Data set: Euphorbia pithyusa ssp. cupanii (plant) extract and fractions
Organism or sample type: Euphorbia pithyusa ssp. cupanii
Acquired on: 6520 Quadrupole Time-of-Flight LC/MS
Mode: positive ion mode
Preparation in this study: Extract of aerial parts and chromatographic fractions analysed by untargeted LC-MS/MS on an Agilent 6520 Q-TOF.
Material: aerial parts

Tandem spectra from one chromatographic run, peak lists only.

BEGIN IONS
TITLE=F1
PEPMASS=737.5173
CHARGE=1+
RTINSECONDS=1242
125.1070 604
153.0657 775
180.0858 524
195.1092 717
217.1320 570
223.1423 886
225.1221 563
261.1598 277
294.1574 472
295.1675 328
296.1691 284
315.2083 501
319.1606 286
389.2432 313
391.2199 999
391.2398 290
420.2584 285
449.2650 344
489.2903 506
489.3055 305
557.3567 654
677.9298 445
END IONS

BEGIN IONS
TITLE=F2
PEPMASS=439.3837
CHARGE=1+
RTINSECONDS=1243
55.0629 581
55.0704 270
57.0409 343
69.0417 257
69.0794 421
81.0781 501
91.0640 520
93.0811 255
107.0942 227
109.1105 999
119.0978 539
121.1095 245
133.1115 225
135.1278 419
149.1432 412
158.1179 259
163.1596 224
173.1087 376
177.1751 233
199.1640 259
242.2135 280
267.2198 302
END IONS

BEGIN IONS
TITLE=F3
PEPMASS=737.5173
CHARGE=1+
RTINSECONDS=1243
83.0591 999
191.1159 368
193.0945 311
219.1103 687
219.1256 283
223.1425 382
243.1480 315
251.1390 343
273.1543 240
295.1612 404
319.2344 237
321.1986 804
321.2169 365
363.1873 303
375.2632 345
378.1725 298
391.2187 497
407.2500 351
449.2615 300
504.3883 420
559.3729 873
573.3498 482
END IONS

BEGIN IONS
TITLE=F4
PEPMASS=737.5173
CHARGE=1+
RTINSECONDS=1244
79.0672 582
139.0534 999
189.1082 825
189.1177 520
212.0824 563
223.1506 720
239.0460 637
253.1275 770
273.1695 709
279.1364 557
333.2280 602
353.1769 465
378.2671 534
393.2863 539
461.2805 798
462.2748 437
463.2925 595
489.3081 679
515.2817 632
517.3796 673
601.3888 817
601.4080 535
END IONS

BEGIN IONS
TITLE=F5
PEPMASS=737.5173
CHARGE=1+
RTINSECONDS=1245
67.0655 484
96.0316 354
129.0695 300
138.0451 383
139.0514 578
156.0527 334
217.1676 354
223.1497 999
235.1522 263
253.0905 587
263.1848 218
297.1122 234
311.1707 292
319.1772 294
337.2940 313
347.2080 290
405.2480 234
423.2628 350
461.2725 365
477.3020 246
575.3876 220
607.3763 292
END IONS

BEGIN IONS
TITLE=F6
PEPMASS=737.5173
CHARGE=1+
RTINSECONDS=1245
79.0238 988
150.1118 405
153.0627 999
167.0803 313
220.1553 309
293.1460 409
317.2162 474
319.2343 516
321.1779 351
377.2007 294
380.2296 329
421.2669 416
447.2478 360
447.2674 324
475.2720 309
517.3494 571
517.3677 364
519.3659 318
529.2861 561
564.3724 400
573.3865 498
669.4740 522
END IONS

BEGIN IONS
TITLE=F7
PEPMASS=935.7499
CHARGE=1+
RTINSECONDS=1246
229.1532 34
237.1267 26
245.1180 63
447.1434 35
447.1573 25
479.3553 999
479.3890 128
479.4145 46
480.3465 70
480.6625 20
480.6913 30
616.3448 49
638.0447 102
638.1198 62
638.1457 54
638.1625 55
638.1894 28
END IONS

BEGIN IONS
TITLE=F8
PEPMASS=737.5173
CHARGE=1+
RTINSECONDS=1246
96.0280 377
138.0395 662
138.9585 391
139.0466 506
253.1160 614
279.1281 563
317.2208 444
322.1432 396
356.2480 394
377.1678 375
389.2439 336
405.2314 999
407.2433 359
447.2418 938
447.2562 467
495.1560 362
517.3508 391
545.4003 349
559.3610 336
573.3584 431
577.3826 961
607.3468 654
END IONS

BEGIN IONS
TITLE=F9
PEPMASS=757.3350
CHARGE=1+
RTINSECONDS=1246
57.0414 239
59.0565 250
69.0425 249
91.0622 228
105.0417 999
131.0957 162
157.1087 191
169.1094 312
173.1064 181
187.1202 215
197.1053 285
197.1425 327
207.1258 297
259.1603 186
265.1691 595
268.1860 327
277.1689 267
295.1786 252
391.1993 165
439.1957 221
561.2263 180
635.2604 167
END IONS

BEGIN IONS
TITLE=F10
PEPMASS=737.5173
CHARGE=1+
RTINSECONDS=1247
83.0605 573
95.0987 788
121.1166 461
139.1267 500
153.0716 552
155.1234 915
195.1187 570
223.1519 800
335.1679 512
337.2596 495
353.2191 608
377.2191 464
389.2572 578
407.2268 625
435.2614 619
445.2865 607
447.2211 539
447.2635 568
461.2821 999
461.2994 447
531.3954 612
618.0283 841
END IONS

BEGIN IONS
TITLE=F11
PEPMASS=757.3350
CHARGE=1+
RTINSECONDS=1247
99.0564 113
105.0480 999
105.0561 236
105.0686 109
143.1004 114
173.1126 114
179.1015 104
195.1357 112
197.1518 88
209.1513 101
211.1688 115
220.1436 125
220.1527 72
239.1619 85
247.1691 156
249.1858 150
250.1569 113
265.1792 319
317.1728 114
337.1655 85
439.2168 86
561.2577 75
END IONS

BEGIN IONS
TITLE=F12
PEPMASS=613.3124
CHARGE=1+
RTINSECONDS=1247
55.0638 215
91.0679 137
105.0476 999
105.0566 136
155.1020 84
159.0974 148
169.1179 182
171.0867 86
173.1137 354
173.1260 91
174.1198 84
179.1024 131
181.1195 138
183.0999 206
193.1183 279
195.1351 216
197.1491 115
209.1503 109
225.1481 85
235.1681 109
249.1833 106
295.1932 108
END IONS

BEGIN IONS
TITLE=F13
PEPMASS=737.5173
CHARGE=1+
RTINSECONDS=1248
107.0611 701
124.0629 359
135.0928 423
138.0426 522
147.0568 596
153.0674 628
211.0762 466
223.1551 590
277.1594 681
279.1408 582
283.1389 422
311.1684 999
333.2318 366
334.2322 458
365.2177 501
405.2554 579
405.2863 584
460.2739 372
503.3133 439
559.3935 668
579.3703 909
618.3876 488
END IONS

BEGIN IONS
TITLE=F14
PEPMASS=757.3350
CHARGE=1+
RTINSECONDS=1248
83.0980 165
105.0471 999
105.0576 146
117.0850 214
171.1359 165
173.1062 144
195.1376 129
205.1035 185
221.1500 236
235.1667 289
239.1656 261
247.1699 186
249.1852 323
259.1693 194
265.1820 229
277.1797 362
325.1055 123
341.2336 176
391.2128 249
513.2550 190
683.3031 118
699.3319 145
END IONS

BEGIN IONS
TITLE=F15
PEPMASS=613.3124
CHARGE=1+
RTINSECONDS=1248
57.0803 111
77.0507 149
105.0474 999
105.0563 180
121.0796 300
121.0885 153
129.0850 153
143.1028 116
145.0814 117
157.1153 114
173.1142 167
175.1312 84
178.0981 124
188.1144 94
195.1357 154
195.1438 92
231.1383 139
232.1457 84
235.1691 102
244.1461 97
247.1705 152
265.1791 321
END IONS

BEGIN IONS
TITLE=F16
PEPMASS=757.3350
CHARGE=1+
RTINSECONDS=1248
77.0480 252
77.0533 161
105.0421 999
105.0623 110
121.0738 215
133.0755 141
135.0885 106
145.1111 123
173.1059 283
181.1105 90
187.1223 116
211.1231 155
215.1538 105
223.1577 133
235.1701 87
238.1761 130
239.1544 89
247.1570 330
265.1676 319
369.1934 107
439.1973 200
635.2689 82
END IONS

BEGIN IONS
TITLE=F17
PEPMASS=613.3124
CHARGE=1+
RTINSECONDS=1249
55.0269 67
55.0624 71
77.0476 111
91.0631 126
91.1102 83
97.0739 92
105.0426 999
117.0794 71
119.0938 123
121.0736 110
145.1123 100
155.0947 78
157.1112 79
173.1058 189
179.0961 83
187.1219 74
218.1190 84
225.1347 128
247.1590 167
265.1692 140
277.1330 71
277.1699 80
END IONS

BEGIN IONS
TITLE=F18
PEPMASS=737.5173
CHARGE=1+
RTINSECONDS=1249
79.0241 919
150.0380 438
173.1265 506
222.1304 390
237.1191 547
251.1328 673
263.1342 999
333.2137 865
335.1542 435
377.1665 818
392.2223 479
405.2331 417
419.2492 384
435.2427 480
447.2437 753
447.2564 453
461.2576 653
573.3431 696
573.3564 534
573.3839 482
595.3834 510
607.3498 569
END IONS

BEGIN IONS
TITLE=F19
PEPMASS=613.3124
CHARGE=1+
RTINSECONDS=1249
69.0412 169
77.0463 176
93.0794 113
105.0430 999
105.0518 198
155.0960 207
168.1054 108
173.1068 427
175.1232 159
179.0974 108
195.1269 91
197.1437 197
207.1275 318
208.1363 106
210.1136 124
230.1188 86
231.1279 89
232.1347 103
237.1750 87
247.1585 111
249.1348 131
277.1713 121
END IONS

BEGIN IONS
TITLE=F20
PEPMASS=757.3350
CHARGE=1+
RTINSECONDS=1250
105.0425 999
105.0512 128
107.0938 121
109.0738 141
133.1098 228
143.0960 197
145.1104 146
157.1089 129
173.1039 490
179.0954 181
197.1431 165
221.1442 263
223.1568 130
235.1588 169
237.1725 170
239.1533 339
247.1582 601
249.1731 201
265.1689 444
277.1718 331
439.1961 148
513.2292 411
END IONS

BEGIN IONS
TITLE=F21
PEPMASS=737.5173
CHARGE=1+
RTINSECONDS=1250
95.0969 420
206.1759 609
209.1225 649
225.0821 827
263.1389 416
267.1296 623
277.1506 462
293.1466 384
307.1581 386
311.1562 515
335.1578 976
337.1703 679
337.1823 445
375.2597 795
377.1620 723
377.1794 381
435.2402 999
439.2340 408
461.2592 911
463.2346 403
519.2708 394
573.3431 941
END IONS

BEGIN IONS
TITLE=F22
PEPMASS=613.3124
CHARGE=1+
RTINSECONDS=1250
67.0650 58
77.0509 111
79.0672 51
91.0687 55
105.0473 999
105.0561 130
105.0667 134
105.0762 50
105.0844 56
119.1006 50
155.1011 100
171.1329 60
173.1137 150
181.1196 106
197.1490 78
217.1233 76
219.1356 66
221.1507 49
222.1608 55
239.1669 62
265.1820 156
277.1827 73
END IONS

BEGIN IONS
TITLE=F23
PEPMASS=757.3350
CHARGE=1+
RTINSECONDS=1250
69.0440 88
77.0505 80
105.0474 999
105.0562 192
109.0785 106
131.1014 64
173.1134 158
175.1302 148
195.1357 163
197.1180 95
197.1510 84
221.1493 80
225.1485 57
227.1634 54
235.1663 77
239.1636 155
247.1685 315
249.1849 98
265.1811 198
277.1802 140
439.2170 74
635.2968 99
END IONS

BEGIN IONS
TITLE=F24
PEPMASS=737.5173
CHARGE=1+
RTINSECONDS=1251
91.0659 369
94.0511 379
95.0249 445
108.1038 478
138.0437 999
139.0515 550
153.0668 550
183.1172 694
211.0758 640
223.1515 692
277.1625 412
335.1673 460
367.2403 764
375.2776 401
377.1846 376
423.2621 597
447.2548 455
449.2809 405
461.2788 777
461.2924 364
573.3686 400
607.3814 475
END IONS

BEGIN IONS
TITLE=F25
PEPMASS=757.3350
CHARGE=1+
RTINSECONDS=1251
97.0737 112
105.0423 999
105.0504 159
145.1076 124
155.0948 127
169.1107 181
173.1053 292
175.1200 137
185.1051 110
195.1275 127
206.1183 101
221.1394 178
233.1428 128
235.1557 156
237.1744 112
239.1524 206
247.1608 152
257.1620 102
265.1684 219
277.1676 312
439.1998 116
635.2641 110
END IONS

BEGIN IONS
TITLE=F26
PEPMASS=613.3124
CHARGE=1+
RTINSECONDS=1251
55.0632 72
69.0414 95
77.0468 166
93.0787 110
105.0423 999
105.0503 140
105.0627 117
105.0798 98
131.0956 112
157.1104 212
163.1207 62
173.1051 352
193.1104 125
194.1162 59
195.1282 124
220.1341 83
229.1094 59
230.1196 61
235.1167 75
235.1568 59
265.1687 142
295.1795 73
END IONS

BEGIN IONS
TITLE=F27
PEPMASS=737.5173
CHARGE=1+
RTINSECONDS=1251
55.0258 405
79.0235 867
138.0405 630
211.0654 337
223.1031 578
223.1404 341
249.1534 323
263.1333 511
333.2164 631
335.1507 999
336.1578 314
377.2247 428
405.2335 576
405.2761 400
407.2527 381
423.2470 330
447.2426 392
447.2739 414
449.2620 896
461.2589 343
519.2601 532
519.2730 365
END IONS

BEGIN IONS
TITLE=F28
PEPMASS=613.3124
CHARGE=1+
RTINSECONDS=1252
69.0790 62
77.0484 170
91.0650 65
105.0442 999
105.0643 107
105.0798 103
131.0953 105
133.1119 64
157.1133 69
173.1073 225
173.1199 59
181.1125 77
193.1129 122
195.0922 55
221.1478 58
223.1600 109
233.1482 72
235.1625 111
237.1802 94
247.1601 99
259.1596 58
265.1712 251
END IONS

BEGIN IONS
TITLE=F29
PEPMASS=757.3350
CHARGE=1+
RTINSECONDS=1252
105.0442 999
109.0755 84
112.0581 131
141.0827 79
161.1071 131
169.1111 91
173.1096 226
175.1238 130
187.1239 144
193.1129 99
211.1602 109
223.1609 101
233.1439 98
237.1747 80
239.1558 96
244.1361 83
247.1624 184
265.1697 122
267.1866 97
277.1718 113
439.2000 165
635.2723 134
END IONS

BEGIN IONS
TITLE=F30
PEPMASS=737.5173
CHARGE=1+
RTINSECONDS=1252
66.0167 437
79.0252 819
137.1044 324
155.0424 326
211.0712 476
223.1420 661
263.1406 669
279.1410 391
293.1490 346
322.1532 334
323.1613 348
335.1623 336
337.2138 877
337.2480 799
405.2682 396
405.2791 309
447.2537 636
461.2642 389
559.3758 431
573.3546 370
577.3867 999
577.4053 304
END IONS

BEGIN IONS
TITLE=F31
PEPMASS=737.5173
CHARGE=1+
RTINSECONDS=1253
69.0463 328
79.0271 999
79.0668 262
107.0989 351
139.0518 536
211.0804 240
223.1509 292
253.1236 439
277.1620 201
294.1692 200
309.1558 362
322.1631 319
333.2303 281
335.1701 319
349.1868 336
377.2171 292
407.2786 234
447.2654 473
461.2780 422
463.2593 192
503.2900 205
573.3738 369
END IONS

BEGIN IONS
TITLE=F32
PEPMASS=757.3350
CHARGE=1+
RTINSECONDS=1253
83.0609 84
97.0783 66
105.0470 999
105.0547 130
105.0673 103
155.1015 71
169.1171 192
173.1124 232
175.1293 88
187.1326 88
194.1275 113
197.1524 71
207.1348 149
247.1698 199
249.1857 139
259.1718 169
265.1802 130
277.1834 120
295.1954 133
439.2137 101
513.2510 126
635.2927 98
END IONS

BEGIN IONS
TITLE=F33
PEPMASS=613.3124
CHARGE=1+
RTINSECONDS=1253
105.0471 999
105.0748 58
117.0883 81
159.1000 94
159.1311 103
173.1133 290
183.1327 69
185.1135 112
193.1214 69
203.1058 60
207.1349 116
209.1509 105
225.1823 81
226.1466 57
235.1334 89
235.1692 118
237.1452 89
249.1880 82
253.1436 126
253.1750 61
265.1797 133
277.1754 81
END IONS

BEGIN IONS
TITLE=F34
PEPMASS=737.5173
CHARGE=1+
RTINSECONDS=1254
93.0397 889
139.0444 921
165.0998 469
195.1071 546
207.1047 918
211.0678 798
213.1399 486
281.1465 641
333.2147 669
335.1564 531
349.1661 660
375.2593 451
377.1850 609
377.2022 731
423.2454 615
435.2422 999
447.2403 690
459.2885 418
461.2583 509
519.2627 382
529.2699 626
573.3465 941
END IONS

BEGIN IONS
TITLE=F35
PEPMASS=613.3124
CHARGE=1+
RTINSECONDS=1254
105.0414 999
145.1105 454
169.1083 250
173.1027 375
175.1204 393
185.1403 170
192.0925 178
204.1031 196
207.1196 192
211.1213 414
211.1313 247
219.1290 277
220.1350 385
225.1399 326
232.1363 550
233.1429 272
247.1194 217
247.1396 348
250.1426 250
265.1652 478
265.1829 144
319.3932 210
END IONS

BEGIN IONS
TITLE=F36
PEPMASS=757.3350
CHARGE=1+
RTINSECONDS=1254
105.0420 999
105.0526 287
105.0788 237
139.0868 260
159.0480 254
165.0984 224
173.1059 975
194.1181 323
197.1442 301
209.1436 311
221.1423 397
235.1574 345
239.1496 229
247.1564 350
249.1899 278
265.1641 265
277.1692 402
351.1836 285
409.1888 308
439.1909 573
439.2091 222
496.2173 238
END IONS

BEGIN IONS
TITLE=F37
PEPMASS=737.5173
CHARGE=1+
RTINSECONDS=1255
95.0240 450
206.1074 325
207.1203 346
211.0759 566
223.1526 280
241.1587 483
253.1217 328
263.1475 999
263.1642 416
263.1843 328
319.2497 331
349.1887 557
363.2049 397
389.2569 683
393.2524 382
423.2465 336
435.2581 423
437.2715 454
447.2575 741
461.2784 750
475.2955 368
589.3702 320
END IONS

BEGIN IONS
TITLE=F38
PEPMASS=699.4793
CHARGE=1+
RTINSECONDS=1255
139.0512 538
164.0989 583
204.2050 361
207.1201 772
207.1342 374
231.1525 505
263.1799 855
263.1970 334
265.1170 642
279.1767 999
303.1823 310
335.2065 362
375.2048 580
391.2733 728
391.2952 351
405.2527 615
419.2296 363
438.4534 448
487.2890 611
571.3862 472
573.3679 307
653.4372 889
END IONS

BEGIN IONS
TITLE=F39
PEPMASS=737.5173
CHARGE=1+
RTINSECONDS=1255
138.0373 750
207.1062 649
241.1529 461
263.1325 426
335.1609 534
389.2377 395
421.2281 391
421.2675 493
435.2392 539
445.2556 675
446.3119 406
447.2427 478
461.2592 604
479.2698 408
480.1466 480
517.3554 420
519.2632 999
519.2762 388
573.3428 535
577.3713 906
577.4082 607
591.3964 543
END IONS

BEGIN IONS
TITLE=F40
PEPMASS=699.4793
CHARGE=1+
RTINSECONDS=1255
107.0946 643
139.0466 819
147.1260 683
167.0743 769
211.0641 720
249.1144 451
263.1326 364
331.1263 524
333.1402 802
333.2166 759
333.2299 430
405.2376 726
457.2255 632
461.2548 999
461.2696 378
498.3486 426
500.3562 719
513.3258 482
555.3778 411
567.3347 360
659.2938 854
659.3240 345
END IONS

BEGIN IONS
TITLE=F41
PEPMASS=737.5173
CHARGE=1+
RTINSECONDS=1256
79.0233 714
195.1069 853
198.0595 600
212.0685 431
237.1191 335
239.1358 416
253.1105 334
293.1448 259
307.1614 920
431.2108 340
435.2504 564
447.2421 999
461.2565 375
473.2568 248
507.2573 374
519.2664 734
559.3582 227
573.3413 498
573.3647 300
575.3449 253
577.3780 412
604.4007 234
END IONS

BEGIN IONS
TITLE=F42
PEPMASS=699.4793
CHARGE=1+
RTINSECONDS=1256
132.1018 404
211.0669 341
235.1406 467
263.1348 999
267.1300 338
271.1400 302
295.1583 319
315.2043 324
333.2135 266
343.1928 446
363.1884 318
389.2495 441
461.2607 465
461.2925 513
475.2728 601
483.9869 239
513.3267 250
541.3215 360
555.3753 494
571.3298 454
613.3670 241
659.2920 716
END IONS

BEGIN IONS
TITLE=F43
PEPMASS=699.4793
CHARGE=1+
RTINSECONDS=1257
79.0254 460
105.0798 472
107.0947 441
211.0671 999
211.0777 543
281.1850 512
311.1621 224
322.1452 276
325.1746 300
343.2006 348
379.2179 233
393.2353 242
405.2264 233
441.2721 297
445.2705 369
447.2794 271
457.3077 271
469.2973 513
469.3120 301
569.3533 340
635.4022 302
659.2994 675
END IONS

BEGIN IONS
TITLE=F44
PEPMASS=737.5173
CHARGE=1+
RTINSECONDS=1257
157.0589 310
207.1070 466
241.2041 230
249.1242 311
263.1403 484
339.1522 220
349.2094 204
367.2550 599
377.2396 374
377.2527 216
393.2756 490
447.2464 999
447.2634 365
461.2679 289
491.2727 756
507.2647 357
519.2715 451
559.3676 231
573.3443 825
577.3737 637
591.3965 371
607.3581 200
END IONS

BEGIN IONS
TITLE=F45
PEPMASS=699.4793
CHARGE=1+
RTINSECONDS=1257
96.0320 495
96.0417 267
143.0892 577
153.0695 999
153.0912 274
195.0816 533
257.1942 364
275.2184 309
333.2290 756
344.2071 316
365.2211 279
371.2470 323
372.0623 381
379.2393 272
427.2760 347
431.2672 579
459.2900 374
515.3620 401
536.3554 300
555.3533 422
613.4221 345
659.3227 533
END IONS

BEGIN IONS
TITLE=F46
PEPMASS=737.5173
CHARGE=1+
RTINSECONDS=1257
263.1456 494
295.1743 281
335.1673 377
336.1705 283
336.1822 316
363.2038 285
377.2132 490
405.2938 407
405.3111 296
419.2661 446
433.2437 304
435.2602 352
445.2797 412
447.2627 999
461.2808 547
475.2936 331
503.3276 309
507.3599 287
519.2943 372
573.3721 642
573.4116 779
577.3975 336
END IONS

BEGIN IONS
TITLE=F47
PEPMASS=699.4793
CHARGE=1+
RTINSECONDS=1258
79.0258 566
135.0944 796
147.1309 802
198.0683 934
211.0793 931
223.1502 586
251.1459 585
315.2151 642
333.2269 999
335.2061 410
377.2564 460
403.2328 500
445.2860 559
458.3210 920
461.2872 582
475.3032 645
485.3239 535
525.3502 491
537.6313 374
607.3981 619
653.4308 478
659.3240 844
END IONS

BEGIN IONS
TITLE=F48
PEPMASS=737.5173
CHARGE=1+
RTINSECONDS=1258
57.0435 209
79.0276 648
79.0423 118
94.0154 104
139.0486 161
153.0673 114
195.1189 277
209.1318 393
263.1483 133
337.2585 149
363.2025 170
393.2882 260
447.2607 999
447.2800 195
447.3021 137
461.2807 226
519.2887 175
519.3043 108
545.4087 210
559.3929 196
573.3684 473
574.3735 154
END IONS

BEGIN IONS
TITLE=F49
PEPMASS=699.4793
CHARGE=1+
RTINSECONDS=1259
83.0238 387
83.0300 226
108.1036 239
153.0680 365
209.1338 530
263.1477 359
303.1792 442
315.2118 263
322.1607 223
333.2292 809
335.2058 425
343.2179 226
433.2886 436
433.3024 250
447.2610 265
461.3005 254
500.3720 213
503.3262 302
571.3936 263
653.4362 808
659.3168 999
659.3378 400
END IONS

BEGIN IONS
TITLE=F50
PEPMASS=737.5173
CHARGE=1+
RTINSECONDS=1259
135.0963 230
162.1186 380
207.1201 387
263.1475 600
267.1445 363
279.1439 281
299.2221 336
305.2292 264
322.1608 223
335.1666 279
337.3013 222
388.2449 422
391.2364 311
407.2623 378
445.2902 236
447.2662 999
461.2803 375
519.2859 244
519.3012 396
573.3696 493
577.4028 404
607.3765 409
END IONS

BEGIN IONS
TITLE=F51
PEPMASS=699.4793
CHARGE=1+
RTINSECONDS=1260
166.9740 902
207.1156 444
224.1609 312
247.1505 392
253.1276 486
268.1471 499
271.1854 287
287.1875 800
287.2032 423
327.1805 603
387.2413 322
415.2324 437
420.2820 447
421.2825 323
445.2865 322
461.2795 585
499.3355 999
515.3282 587
537.3881 318
567.3681 301
610.4597 299
659.3191 939
END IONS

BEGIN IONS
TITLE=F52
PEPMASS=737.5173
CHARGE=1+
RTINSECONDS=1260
93.0831 259
139.0542 309
207.1197 536
207.1360 230
263.1483 420
423.2615 365
431.2630 371
443.2698 387
445.2850 291
447.2620 999
447.2778 338
461.2792 626
473.2829 255
475.2972 253
534.3026 241
557.3723 346
559.3920 353
571.3580 237
573.3610 371
573.3826 261
607.3691 267
616.6920 301
END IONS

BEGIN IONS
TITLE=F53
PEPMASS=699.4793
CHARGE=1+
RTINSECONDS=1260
57.0452 938
81.0817 670
139.0511 999
139.0630 459
257.1988 689
298.2323 589
303.1818 681
333.2286 651
367.2716 415
373.2218 374
375.2049 405
375.2816 355
391.1924 411
431.2823 378
459.2982 662
475.3012 549
485.3131 526
513.3433 419
543.3554 503
544.3616 548
635.4198 676
665.4736 424
END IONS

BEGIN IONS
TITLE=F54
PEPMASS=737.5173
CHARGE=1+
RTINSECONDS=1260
79.0669 173
121.1161 125
139.0545 131
198.0678 365
263.1463 161
265.1620 132
279.1397 336
333.2315 139
391.2330 138
407.1979 239
433.2881 107
435.2646 232
447.2622 999
447.3008 115
461.2778 554
517.3796 111
519.2838 194
559.3882 341
559.4091 184
573.3694 465
607.3765 123
685.4949 109
END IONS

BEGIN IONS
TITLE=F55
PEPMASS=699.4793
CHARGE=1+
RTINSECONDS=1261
79.0284 278
80.0355 508
97.1147 344
125.1111 358
221.1359 382
239.1457 388
247.1481 438
303.1812 999
303.1923 308
304.1784 311
321.1899 351
333.2278 273
343.2121 739
373.2255 337
415.2388 403
435.2611 338
443.2665 289
471.3022 387
525.3408 456
529.3424 295
541.3445 433
543.3592 341
END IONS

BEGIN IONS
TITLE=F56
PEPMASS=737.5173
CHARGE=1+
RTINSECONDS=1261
79.0283 184
131.0992 199
207.1180 575
229.1646 141
263.1508 174
309.1877 142
317.2352 175
319.2467 227
335.1732 433
349.1856 386
349.2078 168
406.2588 181
445.2803 279
447.2657 999
447.2863 265
461.2748 272
503.3236 166
517.3420 160
573.3682 309
575.4205 184
577.3979 334
607.3728 269
END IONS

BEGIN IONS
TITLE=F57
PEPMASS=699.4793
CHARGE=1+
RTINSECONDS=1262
79.0290 418
118.0529 344
119.1010 378
153.0692 572
181.0645 504
209.1342 450
247.1480 531
267.1412 305
269.1990 300
303.1804 344
333.2281 352
362.1935 390
445.3016 312
461.2809 835
487.2896 399
487.3271 393
504.3275 302
527.3293 999
527.3521 302
555.3668 322
583.3933 306
607.3941 495
END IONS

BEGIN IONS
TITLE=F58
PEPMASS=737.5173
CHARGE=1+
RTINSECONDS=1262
207.1212 380
225.0944 308
249.1293 545
249.1404 347
307.1755 306
310.1646 241
335.1711 271
337.2583 578
405.2549 307
421.2461 196
447.2638 999
447.2888 229
461.2800 863
472.2764 229
519.2883 201
559.3958 298
573.3736 743
573.3953 279
577.4040 532
579.4169 303
591.4237 220
607.3744 304
END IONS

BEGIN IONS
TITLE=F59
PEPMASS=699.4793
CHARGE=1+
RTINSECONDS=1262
81.0817 325
83.0971 397
153.0660 539
159.1305 616
229.0735 458
303.1783 355
315.2177 341
333.2276 999
335.1692 657
417.2892 633
445.2832 835
487.2973 524
515.3269 347
523.3639 914
527.3246 491
543.3594 426
555.3618 370
565.3799 373
567.3578 552
567.3801 380
613.4054 489
635.4181 544
END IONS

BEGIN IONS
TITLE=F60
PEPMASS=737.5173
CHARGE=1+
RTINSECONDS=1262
139.0514 121
207.1176 120
263.1481 238
307.1779 146
322.1621 192
333.2286 226
365.1844 142
377.2194 409
405.2528 135
435.2612 407
435.2824 278
447.2637 999
461.2764 277
463.2522 142
473.2831 136
477.2763 214
489.3412 152
519.2833 277
559.3936 244
575.3702 169
575.4212 134
577.3970 202
END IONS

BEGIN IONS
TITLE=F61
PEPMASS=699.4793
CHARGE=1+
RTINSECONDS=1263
139.0914 411
153.0692 583
181.1014 349
190.1512 405
211.0762 730
247.1513 383
263.1803 600
295.1732 548
343.2083 787
361.2202 475
405.2484 360
417.2494 805
419.2275 354
443.2705 378
446.2861 686
487.2939 384
499.3571 340
503.3292 999
527.3292 614
555.3533 356
567.3588 744
607.3944 607
END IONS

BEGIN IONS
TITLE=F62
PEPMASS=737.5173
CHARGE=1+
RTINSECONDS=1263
139.0512 167
152.0616 172
193.1014 160
209.1408 191
237.1277 128
254.1306 212
281.1564 133
322.1630 139
323.1686 135
333.2260 150
335.1631 148
377.2195 143
419.2266 130
447.2618 999
447.3025 159
461.2807 374
461.3036 137
473.2798 144
519.2869 226
557.3696 161
559.3995 131
573.3773 205
END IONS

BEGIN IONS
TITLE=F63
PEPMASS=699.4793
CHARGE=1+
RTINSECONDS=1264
139.0512 374
157.0630 379
165.1042 464
198.0669 722
303.1785 398
333.2287 871
333.2421 382
339.1992 422
389.2553 999
415.2376 488
439.2843 343
457.2891 585
463.2976 446
483.3374 564
487.2979 719
525.3563 475
527.3297 843
527.3537 342
573.3674 391
607.3956 615
607.4121 377
653.4405 382
END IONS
